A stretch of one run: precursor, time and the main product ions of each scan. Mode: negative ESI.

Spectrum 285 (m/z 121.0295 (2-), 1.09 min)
peakList = [(72.8567, 2), (91.5512, 2), (103.5768, 2), (105.5394, 2), (114.0225, 2), (117.4994, 2), (119.1401, 2), (121.0296, 100), (123.5209, 2), (138.8565, 2)]

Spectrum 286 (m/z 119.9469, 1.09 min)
peakList = [(61.9878, 100), (79.9571, 17), (105.0454, 3)]

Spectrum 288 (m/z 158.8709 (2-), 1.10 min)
peakList = [(69.7429, 1), (84.3652, 1), (114.9202, 2), (114.9494, 3), (116.9286, 6), (123.9021, 100), (158.8710, 6), (164.2939, 1)]

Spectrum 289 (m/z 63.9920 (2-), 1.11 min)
peakList = [(63.9619, 3), (63.9921, 100)]

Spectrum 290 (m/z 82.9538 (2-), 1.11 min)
peakList = [(51.8519, 1), (54.0887, 1), (58.9594, 1), (62.7915, 1), (66.9587, 2), (67.0498, 1), (82.9539, 100), (90.2865, 1), (95.4493, 1)]

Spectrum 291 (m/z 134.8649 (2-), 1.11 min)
peakList = [(54.3868, 1), (55.7996, 1), (64.2203, 1), (71.6867, 1), (89.3000, 1), (91.6322, 2), (106.3272, 1), (129.5693, 1), (134.8654, 100), (145.5762, 1)]

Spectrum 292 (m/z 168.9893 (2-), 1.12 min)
peakList = [(73.8318, 7), (104.9931, 7), (107.5565, 7), (113.7363, 8), (122.2123, 7), (122.9380, 7), (132.8678, 8), (132.9488, 7), (134.8654, 35), (168.9896, 100)]

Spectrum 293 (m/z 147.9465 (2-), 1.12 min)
peakList = [(103.9567, 100), (115.0080, 2), (125.1531, 3), (131.2953, 3), (131.4590, 2), (140.0753, 3), (142.9864, 3), (144.1118, 3), (147.9467, 4), (159.8478, 2)]

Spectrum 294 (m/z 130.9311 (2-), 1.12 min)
peakList = [(51.0877, 2), (52.2380, 3), (65.7909, 2), (68.9977, 3), (78.7310, 2), (87.0450, 3), (93.5463, 2), (103.4195, 2), (117.7761, 3), (130.9312, 100)]

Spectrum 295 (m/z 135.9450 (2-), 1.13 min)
peakList = [(80.9649, 53), (105.9604, 22), (109.9420, 79), (135.9452, 100)]

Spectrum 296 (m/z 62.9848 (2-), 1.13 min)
peakList = [(62.9849, 100), (62.9921, 36)]

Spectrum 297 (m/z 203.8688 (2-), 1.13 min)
peakList = [(69.7306, 4), (114.5720, 4), (114.9363, 100), (121.2319, 4), (126.0249, 4), (127.8422, 4), (159.1098, 5), (188.6198, 5), (203.8690, 9), (215.0315, 4)]

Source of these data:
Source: Mus musculus
Acquired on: Thermo Exactive Plus Orbitrap
Genotype: wild type
Time: 9 h
Material: bone marrow-derived macrophages
Method: HILIC, negative mode
Treatment: LPS
Sample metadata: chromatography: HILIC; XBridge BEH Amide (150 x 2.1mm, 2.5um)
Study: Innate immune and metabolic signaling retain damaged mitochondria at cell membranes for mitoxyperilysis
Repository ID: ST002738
